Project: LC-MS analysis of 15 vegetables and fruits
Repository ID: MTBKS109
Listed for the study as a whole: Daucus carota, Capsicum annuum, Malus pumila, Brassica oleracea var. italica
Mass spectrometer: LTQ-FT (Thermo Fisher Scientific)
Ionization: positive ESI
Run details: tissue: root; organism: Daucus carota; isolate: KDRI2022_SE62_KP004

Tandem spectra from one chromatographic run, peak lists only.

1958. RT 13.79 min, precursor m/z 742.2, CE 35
msms:
- mz: 220.8
  i: 0.05
- mz: 238.1
  i: 1.00

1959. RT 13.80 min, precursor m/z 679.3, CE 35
msms:
- mz: 255.3
  i: 0.58
- mz: 432.5
  i: 0.23
- mz: 440.4
  i: 0.43
- mz: 509.1
  i: 0.54
- mz: 527.1
  i: 0.41
- mz: 544.3
  i: 1.00
- mz: 581.9
  i: 0.19
- mz: 663.6
  i: 0.54
- mz: 679.4
  i: 0.76

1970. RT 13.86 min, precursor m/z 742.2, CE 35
msms:
- mz: 220.9
  i: 0.05
- mz: 238.0
  i: 1.00
- mz: 579.9
  i: 0.05

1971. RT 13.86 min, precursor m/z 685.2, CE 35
msms:
- mz: 238.0
  i: 0.71
- mz: 379.5
  i: 0.50
- mz: 569.0
  i: 1.00

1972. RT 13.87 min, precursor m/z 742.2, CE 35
msms:
- mz: 220.9
  i: 0.04
- mz: 238.0
  i: 1.00
- mz: 579.7
  i: 0.07

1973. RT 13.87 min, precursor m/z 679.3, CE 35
msms:
- mz: 510.0
  i: 0.28
- mz: 528.8
  i: 1.00
- mz: 618.5
  i: 0.16
- mz: 662.3
  i: 0.66

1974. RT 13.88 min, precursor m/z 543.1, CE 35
msms:
- mz: 363.1
  i: 0.05
- mz: 381.1
  i: 1.00

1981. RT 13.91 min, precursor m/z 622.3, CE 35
msms:
- mz: 271.1
  i: 0.06
- mz: 289.0
  i: 0.06
- mz: 324.9
  i: 1.00
- mz: 342.7
  i: 0.27
- mz: 460.0
  i: 0.60

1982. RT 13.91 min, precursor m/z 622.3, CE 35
msms:
- mz: 289.0
  i: 0.09
- mz: 289.8
  i: 0.08
- mz: 324.9
  i: 1.00
- mz: 325.9
  i: 0.86
- mz: 341.5
  i: 0.04
- mz: 342.8
  i: 0.27
- mz: 343.8
  i: 0.30
- mz: 460.0
  i: 0.36
- mz: 461.0
  i: 0.80

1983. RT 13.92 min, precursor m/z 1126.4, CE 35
msms:
- mz: 1125.9
  i: 1.00

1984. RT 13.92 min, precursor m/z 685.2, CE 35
msms:
- mz: 231.2
  i: 0.17
- mz: 249.1
  i: 0.16
- mz: 427.0
  i: 0.41
- mz: 469.3
  i: 0.24
- mz: 472.2
  i: 0.15
- mz: 523.4
  i: 0.15
- mz: 538.6
  i: 0.32
- mz: 555.8
  i: 1.00
- mz: 569.2
  i: 0.18
- mz: 667.9
  i: 0.18

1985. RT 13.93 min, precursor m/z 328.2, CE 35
msms:
- mz: 117.9
  i: 1.00
- mz: 310.1
  i: 0.10

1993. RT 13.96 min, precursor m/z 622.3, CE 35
msms:
- mz: 271.1
  i: 0.05
- mz: 280.1
  i: 0.05
- mz: 288.9
  i: 0.07
- mz: 324.9
  i: 1.00
- mz: 342.1
  i: 0.06
- mz: 342.8
  i: 0.25
- mz: 459.9
  i: 0.55

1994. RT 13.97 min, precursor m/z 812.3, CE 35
msms:
- mz: 308.0
  i: 1.00
- mz: 497.4
  i: 0.78

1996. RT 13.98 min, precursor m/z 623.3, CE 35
msms:
- mz: 270.9
  i: 0.06
- mz: 276.7
  i: 0.07
- mz: 325.0
  i: 0.98
- mz: 326.0
  i: 1.00
- mz: 342.8
  i: 0.39
- mz: 343.8
  i: 0.28
- mz: 460.0
  i: 0.29
- mz: 461.0
  i: 0.76
- mz: 487.5
  i: 0.06
- mz: 605.0
  i: 0.08

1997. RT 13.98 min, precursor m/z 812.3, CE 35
msms:
- mz: 308.1
  i: 1.00
- mz: 309.1
  i: 0.21
- mz: 441.3
  i: 0.05
- mz: 459.3
  i: 0.35
- mz: 638.4
  i: 0.05
- mz: 659.5
  i: 0.08
- mz: 664.4
  i: 0.08
- mz: 682.4
  i: 0.20
- mz: 700.3
  i: 0.08
- mz: 795.3
  i: 0.21

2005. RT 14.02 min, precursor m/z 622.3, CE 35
msms:
- mz: 270.9
  i: 0.06
- mz: 289.0
  i: 0.05
- mz: 324.9
  i: 1.00
- mz: 342.1
  i: 0.06
- mz: 342.8
  i: 0.25
- mz: 460.0
  i: 0.58

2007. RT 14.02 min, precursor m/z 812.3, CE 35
msms:
- mz: 308.0
  i: 1.00

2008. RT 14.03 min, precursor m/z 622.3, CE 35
msms:
- mz: 242.0
  i: 0.05
- mz: 272.0
  i: 0.10
- mz: 289.9
  i: 0.08
- mz: 324.9
  i: 0.91
- mz: 325.9
  i: 1.00
- mz: 342.7
  i: 0.38
- mz: 343.8
  i: 0.20
- mz: 460.0
  i: 0.28
- mz: 461.1
  i: 0.86
- mz: 605.2
  i: 0.09

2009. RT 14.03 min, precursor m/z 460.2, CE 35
msms:
- mz: 145.0
  i: 0.07
- mz: 162.7
  i: 0.14
- mz: 276.7
  i: 0.13
- mz: 280.0
  i: 0.72
- mz: 288.9
  i: 0.19
- mz: 297.8
  i: 1.00
- mz: 324.7
  i: 0.73
- mz: 342.7
  i: 0.09
- mz: 442.2
  i: 0.17
- mz: 442.9
  i: 0.13

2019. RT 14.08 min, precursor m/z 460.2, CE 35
msms:
- mz: 145.0
  i: 0.07
- mz: 163.0
  i: 0.14
- mz: 212.2
  i: 0.07
- mz: 280.0
  i: 0.83
- mz: 288.8
  i: 0.34
- mz: 297.7
  i: 1.00
- mz: 306.9
  i: 0.08
- mz: 324.7
  i: 0.61
- mz: 343.0
  i: 0.16
- mz: 442.2
  i: 0.16

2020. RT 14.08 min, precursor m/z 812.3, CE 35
msms:
- mz: 308.1
  i: 1.00
- mz: 613.3
  i: 0.08
- mz: 793.0
  i: 0.06

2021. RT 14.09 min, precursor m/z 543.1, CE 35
msms:
- mz: 363.1
  i: 0.07
- mz: 381.1
  i: 1.00

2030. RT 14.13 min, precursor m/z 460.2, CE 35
msms:
- mz: 144.9
  i: 0.05
- mz: 163.0
  i: 0.06
- mz: 258.4
  i: 0.05
- mz: 259.0
  i: 0.04
- mz: 279.4
  i: 0.11
- mz: 280.0
  i: 0.50
- mz: 288.8
  i: 0.24
- mz: 297.9
  i: 1.00
- mz: 324.9
  i: 0.42
- mz: 442.1
  i: 0.08

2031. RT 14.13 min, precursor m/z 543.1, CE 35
msms:
- mz: 363.1
  i: 0.05
- mz: 381.0
  i: 1.00

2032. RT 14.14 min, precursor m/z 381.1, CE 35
msms:
- mz: 201.0
  i: 0.88
- mz: 210.0
  i: 1.00
- mz: 219.0
  i: 0.80
- mz: 254.1
  i: 0.82
- mz: 261.0
  i: 0.17
- mz: 263.0
  i: 0.18
- mz: 264.1
  i: 0.98
- mz: 319.0
  i: 0.27
- mz: 363.0
  i: 0.49
- mz: 371.7
  i: 0.19

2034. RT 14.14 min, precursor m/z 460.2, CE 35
msms:
- mz: 217.1
  i: 0.19
- mz: 231.0
  i: 0.21
- mz: 280.4
  i: 0.27
- mz: 281.1
  i: 0.48
- mz: 298.3
  i: 0.23
- mz: 298.9
  i: 1.00
- mz: 325.7
  i: 0.41
- mz: 346.1
  i: 0.36
- mz: 425.3
  i: 0.24
- mz: 443.1
  i: 0.88

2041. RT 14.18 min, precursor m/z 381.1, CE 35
msms:
- mz: 200.8
  i: 0.54
- mz: 210.1
  i: 1.00
- mz: 219.0
  i: 0.71
- mz: 243.1
  i: 0.21
- mz: 254.1
  i: 0.44
- mz: 263.2
  i: 0.19
- mz: 263.9
  i: 0.92
- mz: 319.0
  i: 0.18
- mz: 337.2
  i: 0.14
- mz: 362.6
  i: 0.14

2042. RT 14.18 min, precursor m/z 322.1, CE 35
msms:
- mz: 117.9
  i: 1.00
- mz: 278.0
  i: 0.12

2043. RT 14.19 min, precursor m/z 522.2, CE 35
msms:
- mz: 180.9
  i: 0.08
- mz: 270.3
  i: 0.14
- mz: 325.0
  i: 0.79
- mz: 342.6
  i: 1.00
- mz: 343.3
  i: 0.09
- mz: 410.1
  i: 0.11
- mz: 429.3
  i: 0.10
- mz: 486.3
  i: 0.26
- mz: 487.1
  i: 0.16
- mz: 499.9
  i: 0.11

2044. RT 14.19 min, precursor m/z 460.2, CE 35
msms:
- mz: 231.1
  i: 0.30
- mz: 249.2
  i: 0.28
- mz: 279.7
  i: 0.42
- mz: 280.8
  i: 0.56
- mz: 289.5
  i: 0.37
- mz: 298.0
  i: 0.93
- mz: 299.0
  i: 1.00
- mz: 325.2
  i: 0.46
- mz: 346.2
  i: 0.31
- mz: 443.0
  i: 0.52

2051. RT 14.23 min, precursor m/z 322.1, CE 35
msms:
- mz: 117.9
  i: 1.00
- mz: 277.9
  i: 0.07

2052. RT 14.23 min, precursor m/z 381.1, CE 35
msms:
- mz: 200.9
  i: 0.71
- mz: 210.1
  i: 0.98
- mz: 219.0
  i: 0.73
- mz: 243.0
  i: 0.10
- mz: 246.0
  i: 0.11
- mz: 254.0
  i: 0.40
- mz: 264.0
  i: 1.00
- mz: 319.0
  i: 0.15
- mz: 335.3
  i: 0.09
- mz: 337.2
  i: 0.09

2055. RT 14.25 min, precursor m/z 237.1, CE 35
msms:
- mz: 166.1
  i: 1.00
- mz: 180.1
  i: 0.26
- mz: 186.7
  i: 0.38
- mz: 191.1
  i: 0.47
- mz: 192.0
  i: 0.70
- mz: 204.2
  i: 0.38
- mz: 204.9
  i: 0.63
- mz: 209.2
  i: 0.29
- mz: 219.1
  i: 0.71
- mz: 220.1
  i: 0.24

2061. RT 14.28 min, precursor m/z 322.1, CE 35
msms:
- mz: 117.9
  i: 1.00

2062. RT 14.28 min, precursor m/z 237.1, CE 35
msms:
- mz: 151.0
  i: 0.21
- mz: 166.1
  i: 0.91
- mz: 167.1
  i: 0.28
- mz: 177.1
  i: 0.24
- mz: 190.8
  i: 0.51
- mz: 192.0
  i: 0.42
- mz: 195.0
  i: 0.29
- mz: 204.9
  i: 1.00
- mz: 209.2
  i: 0.29
- mz: 219.1
  i: 0.92

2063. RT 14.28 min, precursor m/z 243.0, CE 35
msms:
- mz: 116.9
  i: 0.24
- mz: 168.2
  i: 0.40
- mz: 196.2
  i: 0.91
- mz: 197.2
  i: 0.88
- mz: 215.1
  i: 0.34
- mz: 224.1
  i: 1.00
- mz: 225.0
  i: 1.00
- mz: 226.1
  i: 0.49
- mz: 229.4
  i: 0.25
- mz: 234.2
  i: 0.45

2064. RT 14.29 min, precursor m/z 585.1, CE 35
msms:
- mz: 235.1
  i: 0.07
- mz: 291.0
  i: 0.05
- mz: 381.1
  i: 0.74
- mz: 423.0
  i: 0.20
- mz: 456.1
  i: 1.00
- mz: 493.2
  i: 0.10
- mz: 510.2
  i: 0.15
- mz: 523.1
  i: 0.08
- mz: 549.0
  i: 0.05
- mz: 567.0
  i: 0.19

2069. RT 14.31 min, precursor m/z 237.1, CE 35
msms:
- mz: 166.0
  i: 1.00
- mz: 167.0
  i: 0.24
- mz: 181.1
  i: 0.17
- mz: 186.9
  i: 0.33
- mz: 191.0
  i: 0.28
- mz: 191.9
  i: 0.23
- mz: 204.8
  i: 0.79
- mz: 209.1
  i: 0.32
- mz: 219.0
  i: 0.54
- mz: 219.9
  i: 0.20

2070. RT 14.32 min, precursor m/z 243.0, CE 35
msms:
- mz: 94.8
  i: 0.14
- mz: 153.3
  i: 0.12
- mz: 168.9
  i: 0.30
- mz: 173.8
  i: 0.12
- mz: 188.3
  i: 0.35
- mz: 196.0
  i: 1.00
- mz: 197.1
  i: 0.59
- mz: 205.0
  i: 0.26
- mz: 205.8
  i: 0.15
- mz: 224.2
  i: 0.47

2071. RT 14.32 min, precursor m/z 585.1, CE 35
msms:
- mz: 243.0
  i: 0.07
- mz: 340.4
  i: 0.10
- mz: 381.1
  i: 0.89
- mz: 423.0
  i: 0.13
- mz: 455.1
  i: 0.12
- mz: 456.2
  i: 1.00
- mz: 464.7
  i: 0.06
- mz: 493.0
  i: 0.23
- mz: 510.2
  i: 0.13
- mz: 567.0
  i: 0.19

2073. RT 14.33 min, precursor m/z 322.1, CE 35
msms:
- mz: 117.9
  i: 1.00
- mz: 119.0
  i: 0.86
- mz: 232.8
  i: 0.13
- mz: 260.8
  i: 0.21
- mz: 276.9
  i: 0.11
- mz: 286.9
  i: 0.06
- mz: 304.9
  i: 0.21

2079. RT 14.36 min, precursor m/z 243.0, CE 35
msms:
- mz: 91.0
  i: 0.10
- mz: 130.2
  i: 0.15
- mz: 167.9
  i: 0.11
- mz: 188.8
  i: 0.13
- mz: 195.9
  i: 0.22
- mz: 197.1
  i: 0.29
- mz: 206.0
  i: 0.09
- mz: 224.1
  i: 0.24
- mz: 225.1
  i: 1.00
- mz: 226.2
  i: 0.14

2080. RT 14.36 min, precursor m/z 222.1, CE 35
msms:
- mz: 112.8
  i: 0.09
- mz: 168.9
  i: 0.08
- mz: 186.8
  i: 1.00
- mz: 204.2
  i: 0.10
- mz: 204.8
  i: 0.13

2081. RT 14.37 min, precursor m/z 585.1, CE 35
msms:
- mz: 333.1
  i: 0.10
- mz: 353.1
  i: 0.06
- mz: 381.1
  i: 1.00
- mz: 405.0
  i: 0.09
- mz: 423.1
  i: 0.11
- mz: 456.2
  i: 0.74
- mz: 493.0
  i: 0.09
- mz: 510.1
  i: 0.08
- mz: 523.1
  i: 0.08
- mz: 567.1
  i: 0.30

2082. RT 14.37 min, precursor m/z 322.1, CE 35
msms:
- mz: 117.9
  i: 1.00
- mz: 119.0
  i: 0.73
- mz: 259.1
  i: 0.05
- mz: 261.0
  i: 0.15
- mz: 276.8
  i: 0.06
- mz: 286.9
  i: 0.05
- mz: 305.0
  i: 0.13

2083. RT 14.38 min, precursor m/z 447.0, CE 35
msms:
- mz: 195.9
  i: 0.06
- mz: 243.0
  i: 0.08
- mz: 249.1
  i: 0.06
- mz: 262.7
  i: 0.08
- mz: 292.7
  i: 0.14
- mz: 323.0
  i: 0.10
- mz: 355.1
  i: 1.00
- mz: 359.2
  i: 0.07
- mz: 385.0
  i: 0.12
- mz: 429.1
  i: 0.32

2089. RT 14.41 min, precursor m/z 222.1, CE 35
msms:
- mz: 112.9
  i: 0.08
- mz: 168.9
  i: 0.09
- mz: 186.7
  i: 1.00
- mz: 204.1
  i: 0.12
- mz: 204.8
  i: 0.13

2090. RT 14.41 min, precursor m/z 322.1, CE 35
msms:
- mz: 118.0
  i: 1.00
- mz: 119.0
  i: 0.60
- mz: 233.0
  i: 0.05
- mz: 259.2
  i: 0.09
- mz: 260.9
  i: 0.19
- mz: 277.0
  i: 0.06
- mz: 279.0
  i: 0.06
- mz: 286.9
  i: 0.05
- mz: 305.0
  i: 0.18

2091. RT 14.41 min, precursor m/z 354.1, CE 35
msms:
- mz: 132.9
  i: 0.19
- mz: 149.9
  i: 1.00
- mz: 252.1
  i: 0.16

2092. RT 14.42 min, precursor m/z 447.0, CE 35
msms:
- mz: 217.1
  i: 0.12
- mz: 226.2
  i: 0.13
- mz: 262.9
  i: 0.09
- mz: 266.1
  i: 0.10
- mz: 317.0
  i: 0.10
- mz: 339.0
  i: 0.14
- mz: 345.1
  i: 0.30
- mz: 345.7
  i: 0.12
- mz: 355.0
  i: 1.00
- mz: 429.0
  i: 0.34

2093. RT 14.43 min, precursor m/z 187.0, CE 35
msms:
- mz: 112.9
  i: 0.06
- mz: 143.0
  i: 1.00
- mz: 169.0
  i: 0.25

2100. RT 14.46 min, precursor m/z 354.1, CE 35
msms:
- mz: 132.9
  i: 0.13
- mz: 149.9
  i: 1.00

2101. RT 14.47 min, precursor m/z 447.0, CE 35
msms:
- mz: 216.9
  i: 0.06
- mz: 243.0
  i: 0.07
- mz: 315.3
  i: 0.07
- mz: 322.9
  i: 0.06
- mz: 334.8
  i: 0.07
- mz: 340.8
  i: 0.07
- mz: 354.5
  i: 0.11
- mz: 355.1
  i: 1.00
- mz: 367.1
  i: 0.08
- mz: 428.6
  i: 0.18

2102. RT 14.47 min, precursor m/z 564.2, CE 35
msms:
- mz: 222.1
  i: 0.17
- mz: 289.0
  i: 0.13
- mz: 313.2
  i: 0.19
- mz: 324.9
  i: 0.23
- mz: 342.8
  i: 0.08
- mz: 360.0
  i: 1.00
- mz: 428.8
  i: 0.13
- mz: 447.4
  i: 0.14
- mz: 520.7
  i: 0.09
- mz: 546.2
  i: 0.35

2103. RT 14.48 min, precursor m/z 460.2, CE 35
msms:
- mz: 144.7
  i: 0.22
- mz: 259.1
  i: 0.22
- mz: 279.7
  i: 0.56
- mz: 297.9
  i: 1.00
- mz: 309.6
  i: 0.21
- mz: 310.5
  i: 0.16
- mz: 324.8
  i: 0.67
- mz: 362.1
  i: 0.37
- mz: 441.8
  i: 0.82
- mz: 442.4
  i: 0.20

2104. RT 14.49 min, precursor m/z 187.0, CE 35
msms:
- mz: 112.9
  i: 0.05
- mz: 142.9
  i: 1.00
- mz: 169.0
  i: 0.25

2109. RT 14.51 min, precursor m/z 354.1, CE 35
msms:
- mz: 133.0
  i: 0.12
- mz: 149.9
  i: 1.00

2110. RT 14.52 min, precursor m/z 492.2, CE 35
msms:
- mz: 149.9
  i: 1.00

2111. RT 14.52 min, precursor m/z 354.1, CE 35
msms:
- mz: 103.8
  i: 0.04
- mz: 132.9
  i: 0.16
- mz: 134.0
  i: 0.08
- mz: 149.9
  i: 1.00
- mz: 150.9
  i: 0.65
- mz: 252.1
  i: 0.10
